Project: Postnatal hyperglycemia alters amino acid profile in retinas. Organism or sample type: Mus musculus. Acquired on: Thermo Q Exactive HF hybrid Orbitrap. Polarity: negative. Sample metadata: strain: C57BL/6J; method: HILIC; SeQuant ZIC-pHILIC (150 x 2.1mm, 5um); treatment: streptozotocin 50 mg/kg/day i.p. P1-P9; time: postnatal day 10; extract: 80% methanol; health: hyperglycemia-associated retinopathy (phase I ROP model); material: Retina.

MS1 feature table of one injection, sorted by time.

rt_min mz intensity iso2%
10.92 649.3048 3.7e4 -
10.92 411.1648 3.0e4 -
10.92 309.1313 2.9e4 -
10.92 242.0793 2.9e4 -
10.92 222.8574 2.7e4 -
10.92 443.1407 2.5e4 -
10.92 339.0353 1.9e4 -
10.92 310.1254 1.8e4 -
10.92 540.2163 1.6e4 -
10.94 162.0689 4.1e4 -
10.94 93.0446 3.8e4 -
10.94 152.9947 3.2e4 -
10.94 199.1695 2.7e4 -
10.94 285.0216 2.4e4 -
10.94 302.0994 2.3e4 -
10.94 137.0344 2.0e4 -
10.97 97.0270 1.5e5 -
10.97 165.0562 7.7e4 -
10.97 131.0450 7.6e4 -
10.97 518.2343 7.6e4 -
10.97 241.0113 6.6e4 -
10.97 321.1047 5.3e4 -
10.97 93.0177 4.8e4 -
10.97 785.4108 3.6e4 -
10.97 307.0669 3.0e4 -
10.97 202.0824 2.9e4 -
10.97 545.2525 2.7e4 -
10.97 357.0267 2.6e4 -
10.97 317.1117 1.6e4 -
10.99 523.2707 1.6e5 -
10.99 114.9351 1.6e5 -
10.99 89.0362 1.1e5 -
10.99 654.3410 8.7e4 -
10.99 218.0663 6.6e4 -
10.99 300.1197 5.5e4 -
10.99 262.1285 5.4e4 -
10.99 116.9333 5.4e4 -
10.99 285.1312 4.2e4 -
10.99 110.0712 3.1e4 -
10.99 393.1980 3.1e4 -
10.99 279.3446 2.8e4 -
10.99 330.0940 2.3e4 -
10.99 186.9993 2.2e4 -
10.99 162.0753 1.9e4 -
11.02 186.0188 7.3e4 -
11.02 349.0410 6.7e4 -
11.02 432.1274 6.0e4 -
11.02 540.0541 4.9e4 -
11.02 155.0581 4.7e4 -
11.02 416.2009 4.3e4 -
11.02 793.1719 4.1e4 -
11.04 662.1026 1.5e5 -
11.04 214.0438 1.0e5 -
11.04 568.2332 8.8e4 -
11.04 306.0940 3.7e4 -
11.04 86.0235 3.3e4 -
11.04 366.0673 1.9e4 -
11.06 107.0351 1.5e5 -
11.06 437.1635 8.4e4 -
11.06 102.0185 7.4e4 -
11.06 368.0549 6.3e4 -
11.06 91.0289 5.3e4 -
11.06 92.0242 5.2e4 -
11.06 121.0395 4.7e4 -
11.06 613.1962 3.9e4 -
11.06 136.0504 3.5e4 -
11.06 121.0518 2.6e4 -
11.06 225.9986 2.4e4 -
11.10 92.0463 1.2e5 -
11.12 215.1142 1.2e5 -
11.12 386.1463 8.8e4 -
11.12 373.0387 7.6e4 -
11.12 228.0805 7.2e4 -
11.12 255.0764 6.9e4 -
11.12 562.1783 5.7e4 -
11.12 277.0585 4.6e4 -
11.12 381.1101 2.6e4 -
11.12 235.1698 2.3e4 -
11.14 350.0489 1.6e5 -
11.14 201.0203 1.3e5 -
11.14 113.0232 1.0e5 -
11.14 238.0198 9.5e4 -
11.14 253.0017 8.8e4 -
11.14 125.0166 7.5e4 -
11.14 222.8611 7.3e4 -
11.14 247.0389 4.2e4 -
11.14 259.0066 2.9e4 -
11.16 322.0211 1.5e5 -
11.16 556.1237 5.4e4 -
11.16 127.0025 4.8e4 -
11.16 175.6648 3.0e4 -
11.16 174.3850 3.0e4 -
11.19 175.1498 1.4e5 -
11.19 174.8964 8.6e4 -
11.19 174.8564 3.8e4 -
11.19 249.0545 3.6e4 -
11.19 72.9919 2.1e4 -
11.22 231.0616 8.5e4 -
11.22 505.1062 8.4e4 -
11.22 207.0138 4.3e4 -
11.22 200.0238 4.0e4 -
11.24 364.0882 1.1e5 -
11.24 299.0314 7.5e4 -
11.27 550.0692 1.5e5 -
11.27 371.0828 9.0e4 -
11.27 365.1351 8.8e4 -
11.27 145.0496 7.1e4 -
11.27 675.0843 6.3e4 -
11.27 279.3414 4.3e4 -
11.27 299.9449 3.8e4 -
11.27 99.0440 3.4e4 -
11.29 272.9995 7.9e4 -
11.29 255.0086 6.2e4 -
11.29 353.5407 5.6e4 -
11.29 122.9983 5.6e4 -
11.32 278.9981 1.3e5 -
11.32 379.0687 1.1e5 -
11.32 483.0564 1.1e5 -
11.32 126.0272 1.0e5 -
11.32 482.1087 8.0e4 -
11.32 628.5180 6.7e4 -
11.32 123.6267 6.6e4 -
11.32 461.7669 5.2e4 -
11.32 253.0215 5.1e4 -
11.32 115.4428 5.0e4 -
11.35 106.9796 1.6e5 -
11.35 521.0336 8.8e4 -
11.35 733.0864 7.9e4 -
11.35 226.2674 5.7e4 -
11.35 186.9980 5.0e4 -
11.35 100.5634 4.8e4 -
11.35 670.0525 4.6e4 -
11.35 88.3862 4.6e4 -
11.35 278.0018 3.8e4 -
11.35 157.1299 3.8e4 -
11.35 69.8363 3.3e4 -
11.35 91.0389 2.9e4 -
11.39 272.0886 1.3e5 -
11.39 793.0717 1.1e5 -
11.39 128.0062 9.1e4 -
11.39 253.0130 7.6e4 -
11.39 396.0184 7.4e4 -
11.39 305.9788 6.2e4 -
11.39 905.0544 5.9e4 -
11.39 306.1716 5.5e4 -
11.39 95.9676 4.5e4 -
11.39 931.1507 4.1e4 -
11.39 107.9911 3.5e4 -
11.42 681.1205 1.6e5 -
11.42 249.0942 1.6e5 -
11.42 316.0340 1.5e5 -
11.42 123.9064 1.1e5 -
11.42 123.6274 9.1e4 -
11.42 806.1358 8.9e4 -
11.42 811.5894 8.4e4 -
11.42 204.0505 7.4e4 -
11.42 123.9097 6.7e4 -
11.42 124.0237 6.6e4 -
11.42 101.0709 6.1e4 -
11.42 144.0766 6.0e4 -
11.42 298.0236 4.5e4 -
11.42 124.0392 4.3e4 -
11.42 558.1011 4.0e4 -
11.42 133.8863 3.9e4 -
11.42 100.5642 3.8e4 -
11.42 187.0000 3.6e4 -
11.42 69.8356 3.5e4 -
11.42 124.1309 3.5e4 -
11.42 78.2932 3.3e4 -
11.42 88.3854 2.9e4 -
11.44 520.1056 1.1e5 -
11.44 124.3863 6.7e4 -
11.44 306.1745 6.4e4 -
11.44 200.0555 5.5e4 -
11.44 157.1310 4.1e4 -
11.44 304.9793 3.9e4 -
11.44 279.3459 3.5e4 -
11.47 81.9519 1.2e5 -
11.47 292.0582 1.1e5 -
11.47 261.0724 1.0e5 -
11.47 291.1308 5.2e4 -
11.47 353.5435 5.1e4 -
11.47 217.0822 3.6e4 -
11.50 107.0351 7.8e4 -
11.50 130.0862 5.7e4 -
11.50 124.0251 4.6e4 -
11.50 254.0334 2.5e4 -
11.52 167.0427 1.4e5 -
11.52 80.9640 1.1e5 -
11.52 382.1002 1.0e5 -
11.52 115.4437 2.6e4 -
11.52 82.0398 2.3e4 -
11.55 214.0478 1.4e5 -
11.55 207.9889 7.5e4 -
11.55 125.8991 7.0e4 -
11.55 119.9750 6.3e4 -
11.55 96.9837 3.5e4 -
11.55 155.0643 2.6e4 -
11.57 91.0051 1.9e4 -
11.57 322.0774 1.9e4 -
11.60 173.0557 6.2e4 -
11.60 94.9626 3.2e4 -
11.60 302.0546 2.8e4 -
11.60 145.0129 2.5e4 -
11.62 286.0599 1.2e5 -
11.62 146.1410 6.1e4 -
11.62 145.9481 3.1e4 -
11.65 432.0874 1.6e5 -
11.65 350.0728 1.5e5 -
11.65 293.0424 1.5e5 -
11.65 338.0727 5.1e4 -
11.65 188.0668 4.3e4 -
11.65 258.0380 3.6e4 -
11.65 128.0602 3.4e4 -
11.65 164.0706 3.1e4 -
11.65 121.0395 2.9e4 -
11.65 81.0446 2.8e4 -
11.68 454.1266 1.0e5 -
11.68 174.0870 1.0e5 -
11.68 328.1278 7.3e4 -
11.68 128.0077 3.4e4 -
11.68 262.9732 3.2e4 -
11.68 151.0551 3.0e4 -
11.68 115.0218 2.0e4 -
11.68 615.1556 1.6e4 -
11.70 315.0809 1.4e5 -
11.70 293.0989 9.3e4 -
11.70 113.0345 8.1e4 -
11.70 202.0025 7.5e4 -
11.70 102.0370 3.9e4 -
11.70 107.0653 3.3e4 -
11.70 101.0596 3.2e4 -
11.70 468.1288 2.1e4 -
11.70 637.1934 2.0e4 -
11.73 476.1652 1.2e5 -
11.73 349.0887 1.1e5 -
11.73 102.0732 5.8e4 -
11.73 98.0235 4.2e4 -
11.73 228.0637 4.1e4 -
11.73 196.0217 4.1e4 -
11.73 145.9817 3.3e4 -
11.73 159.0289 3.3e4 -
11.73 343.0756 3.0e4 -
11.73 68.9945 2.9e4 -
11.73 173.9148 2.9e4 -
11.73 145.9176 2.3e4 -
11.73 200.0684 1.9e4 -
11.73 89.0378 1.9e4 -
11.76 357.1068 1.0e5 -
11.76 154.0264 9.2e4 -
11.76 351.0938 7.0e4 -
11.76 314.1120 6.2e4 -
11.76 243.0747 5.5e4 -
11.76 93.0177 5.4e4 -
11.76 146.1412 4.6e4 -
11.76 659.2312 4.2e4 -
11.76 226.0480 3.7e4 -
11.76 98.9727 3.4e4 -
11.76 512.1783 3.4e4 -
11.76 498.1467 2.4e4 -
11.76 100.0392 2.3e4 -
11.76 482.1214 2.2e4 -
11.78 280.0355 1.1e5 -
11.78 123.9920 5.1e4 -
11.78 241.0114 3.6e4 -
11.78 245.0559 3.1e4 -
11.78 91.0387 2.4e4 -
11.81 168.0423 1.0e5 -
11.81 181.0131 7.6e4 -
11.81 116.0705 5.7e4 -
11.81 174.1650 5.6e4 -
11.81 306.0493 2.9e4 -
11.83 131.0338 8.5e4 -
11.83 89.0425 5.5e4 -
11.83 301.0652 4.8e4 -
11.83 365.1244 3.6e4 -
11.83 87.0440 3.3e4 -
11.83 180.9511 2.9e4 -
11.83 462.1492 2.5e4 -
11.83 91.0284 1.8e4 -
11.83 155.0644 1.7e4 -
11.83 193.0132 1.6e4 -
11.85 165.0183 8.2e4 -
11.85 366.0674 6.3e4 -
11.85 337.0777 4.2e4 -
11.85 343.1273 4.0e4 -
11.85 102.0738 3.1e4 -
11.85 82.0286 2.0e4 -
11.85 279.0829 1.9e4 -
11.85 114.9366 1.6e4 -
11.88 142.0498 3.9e4 -
11.88 182.0423 2.7e4 -
11.88 174.1235 2.5e4 -
11.88 631.2000 2.2e4 -
11.88 96.9515 2.2e4 -
11.91 264.1085 5.9e4 -
11.91 448.1334 5.7e4 -
11.91 161.0557 5.6e4 -
11.91 343.0909 5.5e4 -
11.91 132.0834 4.3e4 -
11.91 168.0239 2.2e4 -
11.91 440.1111 2.1e4 -
11.91 272.0538 2.0e4 -
11.91 354.0721 1.8e4 -
11.91 89.0384 1.8e4 -
11.91 97.0395 1.7e4 -
11.93 247.0389 1.5e5 -
11.93 74.0350 3.8e4 -
11.93 257.0903 2.6e4 -
11.93 321.1300 2.4e4 -
11.93 91.0387 2.2e4 -
11.93 235.1697 1.9e4 -
11.93 905.0601 1.7e4 -
11.95 133.0261 1.6e5 -
11.95 107.0351 7.6e4 -
11.95 279.0265 5.0e4 -
11.95 136.0360 4.8e4 -
11.95 358.1365 3.6e4 -
11.95 145.0507 3.2e4 -
11.95 350.1136 3.1e4 -
11.95 74.0118 2.1e4 -
11.95 137.0686 2.0e4 -
11.98 324.0570 1.5e5 -
11.98 92.0463 6.5e4 -
11.98 308.0984 6.0e4 -
11.98 290.0338 5.5e4 -
11.98 187.9868 4.6e4 -
11.98 397.1142 4.3e4 -
11.98 88.0240 3.6e4 -
11.98 136.0425 3.4e4 -
11.98 77.0273 3.2e4 -
11.98 223.0452 3.2e4 -
11.98 202.0347 2.2e4 -
11.98 72.0079 1.7e4 -
12.00 214.1037 2.8e4 -
12.00 231.9549 2.3e4 -
12.00 171.0461 2.2e4 -
12.00 254.0335 1.8e4 -
12.00 220.9623 1.7e4 -
12.00 192.9874 1.6e4 -
12.03 132.0549 1.1e5 -
12.03 347.0858 8.8e4 -
12.03 174.0161 6.7e4 -
12.03 326.0255 3.1e4 -
12.03 74.0352 3.0e4 -
12.03 86.0235 2.9e4 -
12.03 296.0207 2.8e4 -
12.03 88.0245 2.7e4 -
12.03 186.0398 2.7e4 -
12.03 191.0551 2.6e4 -
12.03 179.0551 2.6e4 -
12.03 354.0262 2.2e4 -
12.03 175.0461 1.9e4 -
12.03 309.0540 1.8e4 -
12.03 91.0053 1.6e4 -
12.03 119.0160 1.6e4 -
12.03 290.9674 1.6e4 -
12.06 362.0493 1.3e5 -
12.06 323.0551 9.0e4 -
12.06 248.9832 7.9e4 -
12.06 369.0677 7.1e4 -
12.06 386.0623 5.7e4 -
12.06 444.0675 5.6e4 -
12.06 504.0772 5.4e4 -
12.06 305.9953 4.9e4 -
12.06 363.0335 4.9e4 -
12.06 116.0453 4.8e4 -
12.06 194.0120 4.6e4 -
12.06 216.0119 3.8e4 -
12.06 343.0197 3.8e4 -
12.06 74.0121 3.6e4 -
12.06 474.1464 3.4e4 -
12.06 384.0311 3.1e4 -
12.06 401.0254 3.1e4 -
12.06 261.0724 3.0e4 -
12.06 306.9889 2.9e4 -
12.06 217.0822 2.4e4 -
12.06 339.0628 2.4e4 -
12.06 170.9654 2.3e4 -
12.06 88.9868 2.2e4 -
12.06 361.0450 2.1e4 -
12.06 431.0909 1.9e4 -
12.06 152.0012 1.7e4 -
12.06 326.9608 1.7e4 -
12.06 521.1324 1.6e4 -
12.08 346.0551 6.4e4 -
12.08 254.0149 5.3e4 -
12.08 211.0006 4.4e4 -
12.08 429.1043 4.1e4 -
12.08 177.0394 3.8e4 -
12.08 366.0389 2.4e4 -
12.08 302.0726 2.3e4 -
12.08 112.0611 2.1e4 -
12.08 411.0906 1.9e4 -
12.08 215.0450 1.8e4 -
12.08 190.0652 1.7e4 -
12.10 362.0315 9.6e4 -
12.10 249.9842 6.2e4 -
12.10 236.0299 5.5e4 -
12.10 223.0387 4.4e4 -
